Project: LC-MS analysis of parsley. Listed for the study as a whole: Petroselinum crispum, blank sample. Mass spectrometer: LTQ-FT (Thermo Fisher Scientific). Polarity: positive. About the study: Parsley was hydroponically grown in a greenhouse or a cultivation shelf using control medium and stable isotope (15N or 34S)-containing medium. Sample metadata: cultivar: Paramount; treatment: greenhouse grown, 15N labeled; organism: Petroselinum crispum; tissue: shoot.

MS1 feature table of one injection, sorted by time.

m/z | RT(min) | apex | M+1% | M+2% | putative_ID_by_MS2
463.2170 | 39.72 | 2.7e5 | 21 | - |
509.2229 | 39.72 | 2.3e5 | - | - |
339.0921 | 39.72 | 7.2e4 | - | - |
381.0403 | 39.72 | 1.5e4 | - | - |
524.2336 | 40.02 | 3.2e5 | - | - |
480.2436 | 40.02 | 3.1e5 | 24 | - |
321.0827 | 40.02 | 1.8e4 | - | - |
482.2594 | 40.28 | 9.3e5 | - | - |
388.2023 | 40.56 | 4.5e5 | - | - |
556.2388 | 40.56 | 3.4e5 | - | - |
522.2195 | 40.56 | 1.7e5 | - | - |
571.2238 | 40.56 | 1.5e5 | - | - |
499.2380 | 40.56 | 1.2e5 | - | - |
341.1378 | 40.56 | 1.0e5 | - | - |
491.2209 | 40.56 | 3.3e4 | - | - |
783.1612 | 40.86 | 1.2e6 | - | - |
389.2170 | 40.86 | 9.6e5 | 22 | - |
607.2040 | 40.86 | 4.0e4 | - | - |
715.3758 | 40.86 | 3.0e4 | - | - |
408.2238 | 40.86 | 1.2e4 | - | - |
465.2328 | 41.14 | 2.5e5 | 24 | - |
528.2658 | 41.14 | 8.9e4 | - | - |
521.2587 | 41.14 | 6.4e4 | - | - |
498.2574 | 41.14 | 2.9e4 | - | - |
443.2453 | 41.43 | 2.9e6 | 28 | - |
434.2017 | 41.43 | 7.3e5 | - | - |
430.1342 | 41.43 | 4.1e5 | - | - |
517.2283 | 41.43 | 2.9e5 | - | - |
450.1963 | 41.43 | 8.3e4 | - | - |
480.2437 | 41.69 | 1.3e6 | 23 | - |
295.1024 | 41.69 | 1.3e5 | - | - |
385.1857 | 41.69 | 9.1e4 | - | - |
347.1700 | 41.69 | 7.0e4 | - | - |
387.2008 | 41.99 | 1.4e5 | - | - |
412.2177 | 41.99 | 9.5e4 | - | - |
265.1434 | 41.99 | 3.2e4 | - | - |
537.2013 | 41.99 | 2.7e4 | - | - |
441.2317 | 42.25 | 2.4e5 | - | - |
350.2173 | 42.25 | 2.2e5 | - | - |
547.2399 | 42.25 | 1.3e5 | - | - |
399.1647 | 42.25 | 8.9e4 | - | - |
344.1338 | 42.52 | 2.7e6 | - | - | C15H22NO8+
436.2178 | 42.52 | 7.0e5 | - | - |
473.2010 | 42.52 | 1.9e5 | - | - |
389.2170 | 42.52 | 1.2e5 | - | - |
476.2519 | 42.78 | 1.3e6 | - | - |
612.2477 | 42.78 | 1.1e5 | - | - |
425.0925 | 42.78 | 1.1e5 | - | - |
492.2429 | 42.78 | 5.1e4 | - | - |
490.2273 | 42.78 | 4.5e4 | - | - |
519.3141 | 42.78 | 2.4e4 | - | - |
271.0592 | 42.78 | 1.5e4 | - | - |
506.2991 | 43.00 | 2.4e6 | - | - |
430.1342 | 43.00 | 7.2e5 | - | - |
484.2754 | 43.00 | 3.9e5 | - | - |
249.0604 | 43.00 | 6.0e4 | - | - |
341.1381 | 43.00 | 4.2e4 | - | - |
608.2185 | 43.30 | 5.0e5 | - | - |
283.1540 | 43.30 | 7.6e4 | - | - |
445.2063 | 43.30 | 7.5e4 | 22 | - |
831.3157 | 43.30 | 5.9e4 | - | - |
520.2786 | 43.60 | 2.1e6 | - | - |
610.2356 | 43.60 | 1.0e5 | - | - |
861.4316 | 43.60 | 8.7e4 | - | - |
395.1909 | 43.60 | 4.9e4 | - | - |
552.5050 | 43.60 | 3.6e4 | - | - |
878.4557 | 43.60 | 3.5e4 | - | - |
690.6242 | 43.60 | 3.0e4 | - | - |
550.3254 | 43.80 | 1.9e6 | - | - |
539.3427 | 43.80 | 8.3e4 | - | - |
537.3270 | 43.80 | 7.2e4 | - | - |
714.3942 | 43.80 | 4.8e4 | - | - |
679.3553 | 43.80 | 4.5e4 | - | - |
876.4456 | 43.80 | 3.8e4 | - | - |
614.2671 | 43.80 | 3.0e4 | - | - |
475.2177 | 44.05 | 1.2e5 | - | - |
399.1642 | 44.05 | 5.3e4 | - | - |
467.2850 | 44.35 | 5.9e5 | 24 | - | C22H43O10+
556.3675 | 44.35 | 2.0e4 | - | - |
172.1701 | 44.35 | 1.1e4 | - | - |
404.1911 | 44.61 | 2.8e5 | - | - |
513.2554 | 44.61 | 3.8e4 | - | - |
436.2176 | 44.88 | 3.5e5 | 18 | - |
465.2328 | 44.88 | 1.8e5 | - | - |
685.4007 | 44.88 | 4.9e4 | - | - |
697.3669 | 44.88 | 3.8e4 | - | - |
505.2644 | 45.13 | 1.5e6 | - | - |
699.3807 | 45.13 | 1.1e5 | 25 | - |
389.1803 | 45.13 | 1.0e5 | - | - |
683.3852 | 45.13 | 2.5e4 | - | - |
287.2217 | 45.13 | 1.9e4 | - | - |
813.2089 | 45.42 | 5.0e5 | 38 | - | C35H41O22+
450.1971 | 45.42 | 4.3e5 | - | - |
505.3363 | 45.42 | 7.7e4 | - | - |
488.1765 | 45.72 | 4.2e6 | - | - |
504.3015 | 45.72 | 1.1e6 | - | - |
697.1601 | 45.72 | 8.0e5 | - | - |
667.1507 | 45.72 | 7.2e5 | 31 | - |
497.1138 | 45.72 | 3.2e5 | - | - |
249.0603 | 45.72 | 2.1e5 | - | - |
